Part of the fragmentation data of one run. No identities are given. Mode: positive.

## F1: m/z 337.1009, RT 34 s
main peaks (> 10 %): 273.954	287.936	327.913	337.102. other peaks (≤ 10 %): 84.960	145.074	174.950	176.980	197.117	203.097	227.079	258.866	277.867	295.198	296.887	300.894	304.372	312.934	314.183	330.838.

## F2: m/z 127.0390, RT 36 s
main peaks (> 10 %): 84.962	127.041. other peaks (≤ 10 %): 99.007	99.047	102.953	120.982	121.984.

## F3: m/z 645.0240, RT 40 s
main peaks (> 10 %): 140.065	250.935	358.297	382.193	384.347	386.112	387.371	388.868	405.913	407.010	421.858	429.449	453.766	475.002	496.877	516.387	520.029	546.813	547.820	556.122	570.658	581.178	585.881	590.308	596.763	606.337	637.922	645.018.

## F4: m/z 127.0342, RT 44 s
main peaks (> 10 %): 84.961	102.969	120.979	124.011. other peaks (≤ 10 %): 79.021	81.033	85.963	86.957	109.026.

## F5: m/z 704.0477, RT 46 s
main peaks (> 10 %): 643.942	644.009	645.014. other peaks (≤ 10 %): 250.933	292.980	304.963	333.160	333.945	362.885	388.100	460.492	478.869	485.868	507.538	508.005	535.338	546.138	554.587	557.948	575.953	587.429	601.930	604.812	622.023	625.012	625.315	650.008	685.987.

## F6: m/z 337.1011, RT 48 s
main peaks (> 10 %): 337.103. other peaks (≤ 10 %): 83.079	129.969	137.060	153.033	180.988	185.011	196.019	232.964	259.962	289.074	290.075	312.913	313.204	315.058	319.159	331.208.

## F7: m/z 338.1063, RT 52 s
main peaks (> 10 %): 89.058	110.855	121.106	137.104	202.975	227.158	256.903	260.934	265.932	272.067	279.050	282.940	296.952	304.046	313.205	314.879	314.913	315.123	315.187	315.892	319.277	324.248	331.214	336.121	336.227	338.107. other peaks (≤ 10 %): 245.043	278.973.

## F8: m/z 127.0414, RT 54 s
main peaks (> 10 %): 84.962	102.972	114.027	127.039. other peaks (≤ 10 %): 84.048	116.975	120.976.

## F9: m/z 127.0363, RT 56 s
main peaks (> 10 %): 84.048	84.961	102.970	127.040. other peaks (≤ 10 %): 100.074	109.030.

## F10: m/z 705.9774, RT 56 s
main peaks (> 10 %): 522.246	622.023	643.951	644.012	645.008. other peaks (≤ 10 %): 162.921	252.970	258.944	323.191	332.291	378.816	395.320	437.453	439.970	443.776	445.247	445.318	453.999	455.189	466.039	467.946	480.849	505.666	526.056	563.106	602.021	616.160	636.184.

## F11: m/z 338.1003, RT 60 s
main peaks (> 10 %): 84.094	105.032	118.917	162.990	176.893	183.057	187.066	221.221	254.141	263.143	265.985	266.821	282.923	294.000	295.103	302.956	310.968	328.899	329.089	331.204	332.156.

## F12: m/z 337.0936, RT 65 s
main peaks (> 10 %): 132.986	140.000	179.905	192.889	200.036	231.944	275.049	288.888	310.012	310.972	331.206.

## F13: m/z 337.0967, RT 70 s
main peaks (> 10 %): 124.988	177.004	204.938	206.999	223.834	244.230	274.916	299.002	303.240	311.921	312.268	314.954	328.906	330.150	331.216	335.214	335.287.

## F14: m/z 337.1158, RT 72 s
main peaks (> 10 %): 93.068	149.056	165.072	167.022	181.079	184.928	201.116	221.020	243.100	245.037	249.986	263.233	277.923	279.051	287.922	291.106	292.957	296.945	308.956	312.857	313.011	328.065	331.213	332.212	335.033	335.078	335.183.

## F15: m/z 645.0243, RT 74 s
main peaks (> 10 %): 226.951	328.986	331.220	336.875	339.021	343.145	374.173	439.129	488.436	520.914	551.452	565.688	596.987	616.701	618.950	622.021	623.019	645.016. other peaks (≤ 10 %): 443.682	458.433	509.028	529.210	582.755	594.585.

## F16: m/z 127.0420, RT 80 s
main peaks (> 10 %): 84.962	99.044	127.039. other peaks (≤ 10 %): 81.038	87.965	109.031.

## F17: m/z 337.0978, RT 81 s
main peaks (> 10 %): 331.226	337.101. other peaks (≤ 10 %): 143.949	166.008	184.988	191.994	199.149	270.065	298.815	302.118	309.141	311.129	313.909	313.961	314.735	329.262	335.168.

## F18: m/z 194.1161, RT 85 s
main peaks (> 10 %): 164.022	172.994	194.114. other peaks (≤ 10 %): 110.974	112.994	134.919	135.042	136.044	137.044	142.976	148.985	165.005	182.036	187.934	191.029.

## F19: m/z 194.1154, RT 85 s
main peaks (> 10 %): 132.025	135.043	168.036	194.116. other peaks (≤ 10 %): 142.978	152.952	164.982	166.986	167.021	170.975	181.095.

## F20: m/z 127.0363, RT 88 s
main peaks (> 10 %): 77.066	84.962	127.038. other peaks (≤ 10 %): 102.967	116.972.

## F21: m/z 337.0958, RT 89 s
main peaks (> 10 %): 119.961	149.007	160.988	181.024	203.022	215.049	250.952	251.002	263.985	269.955	274.922	278.895	298.346	309.905	313.208	330.709	331.194	333.036	334.243	335.145	335.217.

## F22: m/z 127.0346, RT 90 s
main peaks (> 10 %): 84.962	102.972	116.974	120.980. other peaks (≤ 10 %): 116.871.

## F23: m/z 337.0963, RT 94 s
main peaks (> 10 %): 113.102	170.994	195.102	207.124	214.818	233.031	235.915	257.906	281.077	308.979	310.948	313.218	314.856	319.779	331.209	332.211	333.136.

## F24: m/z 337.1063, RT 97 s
main peaks (> 10 %): 275.911	337.102. other peaks (≤ 10 %): 134.068	202.979	206.929	238.933	256.029	261.049	287.007	288.966	297.094	303.237	314.061	331.211	335.176	335.228.

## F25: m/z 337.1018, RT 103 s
main peaks (> 10 %): 313.205	331.214	337.105. other peaks (≤ 10 %): 97.968	128.070	149.015	165.872	168.988	178.997	225.995	231.901	239.233	250.936	255.150	256.931	261.021	266.198	271.021	289.873	294.915	306.911	310.831	314.864	321.213	332.222	332.998	334.863.

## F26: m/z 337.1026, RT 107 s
main peaks (> 10 %): 331.213	337.100. other peaks (≤ 10 %): 141.081	169.053	182.995	219.943	224.936	248.931	250.980	257.988	262.962	271.040	275.979	277.717	284.995	289.010	312.907	313.204	332.219	332.998	335.068.

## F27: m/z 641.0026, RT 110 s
main peaks (> 10 %): 270.916	331.222	334.893	356.897	357.207	374.008	400.489	411.400	419.469	436.052	436.260	450.502	471.181	474.823	475.017	476.416	487.004	497.173	499.199	502.855	513.441	529.549	538.069	551.518	569.862	584.844	602.022	641.008.

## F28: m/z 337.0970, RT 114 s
main peaks (> 10 %): 168.964	179.009	187.142	198.979	207.010	220.017	224.099	244.968	246.911	253.928	255.935	258.882	259.086	272.856	289.103	290.984	309.899	310.903	313.200	331.211	332.916	334.947	335.174	335.220.

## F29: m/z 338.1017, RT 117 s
main peaks (> 10 %): 90.981	152.887	169.097	177.975	179.996	193.977	198.986	233.041	238.928	249.029	264.038	271.928	273.037	287.148	293.110	311.193	326.888	331.175	331.333	332.207	338.106.

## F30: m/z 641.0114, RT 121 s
main peaks (> 10 %): 210.002	244.930	254.303	263.154	273.978	343.959	348.937	348.978	368.381	372.837	374.053	378.861	409.199	417.922	451.301	463.900	466.276	496.906	550.957	554.062	578.610	582.326	586.624	592.989	598.405	605.946	625.025	641.005.

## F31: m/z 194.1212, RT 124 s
main peaks (> 10 %): 75.030	107.949	135.042	170.936	176.988	188.992.

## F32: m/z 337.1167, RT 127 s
main peaks (> 10 %): 116.048	166.864	194.099	201.037	205.886	222.817	229.949	272.100	286.937	291.057	293.985	298.695	311.191	312.080	316.020	331.216.

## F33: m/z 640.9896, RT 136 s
main peaks (> 10 %): 96.026	180.986	227.929	236.962	247.082	249.977	254.918	299.977	329.938	331.863	388.390	420.111	426.193	431.685	433.878	441.810	451.935	493.891	518.690	518.977	525.003	540.011	556.851	564.867	584.213	593.142	602.030	634.118.

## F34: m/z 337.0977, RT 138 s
main peaks (> 10 %): 337.102. other peaks (≤ 10 %): 112.981	197.014	204.927	220.057	229.014	256.954	260.162	263.034	270.174	273.063	286.927	290.088	295.017	309.015	312.916	313.145	313.203	331.218	332.239.

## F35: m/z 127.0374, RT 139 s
main peaks (> 10 %): 84.961	102.972	127.039. other peaks (≤ 10 %): 97.994	123.995.

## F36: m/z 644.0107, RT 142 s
main peaks (> 10 %): 602.024	644.013. other peaks (≤ 10 %): 298.942	313.035	322.947	339.011	339.217	406.324	407.853	421.972	424.259	425.116	455.990	464.877	470.387	483.993	501.752	531.875	534.444	539.074	567.215	578.795	589.003	613.633	622.031	640.991	641.238	642.378.

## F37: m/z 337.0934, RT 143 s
main peaks (> 10 %): 99.120	121.040	124.992	138.066	164.082	166.997	209.014	213.037	214.094	233.979	269.826	280.039	283.190	288.837	289.892	292.927	304.892	312.946	313.232	317.070	331.233	332.206.

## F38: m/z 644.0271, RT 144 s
main peaks (> 10 %): 242.905	244.894	294.903	297.888	320.902	337.200	360.956	389.343	442.001	452.519	466.922	477.987	487.988	488.322	490.514	502.912	511.208	511.870	524.746	534.109	545.033	555.486	574.282	576.297	608.367	638.772	641.002	641.263.

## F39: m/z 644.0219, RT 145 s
main peaks (> 10 %): 82.073	177.049	178.892	203.060	310.917	324.887	334.864	357.975	388.760	390.281	404.188	421.377	448.768	462.394	485.376	491.973	496.361	497.698	530.606	536.921	561.975	567.073	577.785	585.042	602.053	621.980	624.933	641.004.

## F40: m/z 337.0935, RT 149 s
main peaks (> 10 %): 134.964	172.949	192.109	198.991	212.911	238.027	260.043	273.966	279.053	285.059	294.963	297.827	299.180	304.238	306.973	310.921	327.904	329.169.

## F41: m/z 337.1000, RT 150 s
main peaks (> 10 %): 121.037	331.215	337.100. other peaks (≤ 10 %): 81.035	86.096	116.920	123.117	125.129	138.137	140.067	144.947	154.115	158.932	163.972	166.930	174.063	188.921	204.968	219.008	235.868	240.909	240.952	245.982	312.913	320.872	330.927	332.888	333.222.

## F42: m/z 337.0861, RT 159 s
main peaks (> 10 %): 84.084	84.962	166.973	188.070	196.942	213.099	225.948	238.088	252.982	253.980	264.977	275.005	276.886	276.997	292.959	297.091	302.878	312.119	313.211	317.909	321.211	324.992	328.310	331.209	332.219	333.211	333.262	334.908.

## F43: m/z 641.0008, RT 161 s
main peaks (> 10 %): 145.051	248.920	254.112	262.884	286.319	300.173	310.970	336.949	351.073	351.107	365.194	417.874	438.000	441.725	444.448	453.055	454.797	462.891	477.145	505.242	542.186	562.204	567.464	575.522	599.767	603.038	622.037	641.004.

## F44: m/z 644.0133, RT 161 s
main peaks (> 10 %): 641.008	644.009. other peaks (≤ 10 %): 164.986	278.978	289.961	319.071	333.951	336.885	337.094	342.371	356.265	394.940	421.105	451.374	456.903	476.510	493.931	499.511	500.450	517.994	520.010	528.589	531.979	533.427	538.905	558.353	614.636	622.020.

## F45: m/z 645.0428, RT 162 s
main peaks (> 10 %): 188.988	263.049	304.883	330.919	372.210	389.757	391.758	403.219	430.894	456.253	456.997	471.033	482.934	484.910	487.795	487.903	502.838	502.944	511.465	512.965	526.161	540.815	556.366	567.303	567.665	575.163	628.029	642.013.

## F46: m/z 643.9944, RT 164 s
main peaks (> 10 %): 212.979	213.090	222.996	267.954	294.869	330.987	393.083	407.921	442.957	453.911	470.347	490.936	493.025	501.062	509.219	518.086	521.787	564.922	577.797	581.364	586.255	602.036	620.913	622.026	623.206	631.604	641.019	641.526.

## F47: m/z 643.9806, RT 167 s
main peaks (> 10 %): 83.020	127.037	299.826	338.013	349.884	353.112	363.418	364.042	404.083	420.764	421.280	449.733	461.129	475.968	479.949	483.204	503.407	523.860	524.051	538.046	543.043	546.764	554.768	584.850	597.241	602.022	624.965	639.019.

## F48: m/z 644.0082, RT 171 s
main peaks (> 10 %): 86.960	641.003	642.023	644.011. other peaks (≤ 10 %): 201.112	246.915	255.031	321.207	359.398	369.855	398.710	424.213	425.274	426.910	444.844	470.441	503.866	510.974	514.255	522.839	526.054	529.044	547.410	567.688	576.006	580.318	623.060	641.494.

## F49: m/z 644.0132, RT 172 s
main peaks (> 10 %): 216.861	641.513	644.006. other peaks (≤ 10 %): 204.966	220.949	252.944	256.930	269.962	294.844	309.822	336.908	339.215	339.971	348.852	379.398	385.822	407.988	439.976	450.462	470.530	479.994	532.802	546.007	546.457	562.018	574.456	605.060	641.840.

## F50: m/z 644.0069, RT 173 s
main peaks (> 10 %): 641.507	644.008. other peaks (≤ 10 %): 134.917	205.009	226.044	320.936	323.371	341.162	342.179	355.207	357.232	363.441	379.438	407.065	412.857	416.966	440.530	455.930	468.770	487.355	489.864	548.823	549.381	566.356	594.914	602.065	602.213	640.999.

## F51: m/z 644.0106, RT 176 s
main peaks (> 10 %): 602.017	644.011. other peaks (≤ 10 %): 83.025	136.059	248.947	287.112	318.978	352.982	360.868	404.437	429.344	431.250	459.508	476.723	479.297	500.829	519.299	538.254	542.014	545.878	547.979	549.521	576.242	602.947	606.133	610.546	629.598	641.015.

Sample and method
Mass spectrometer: impact
Run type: blank
Method: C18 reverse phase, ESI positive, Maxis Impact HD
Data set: Malawi Legume Study
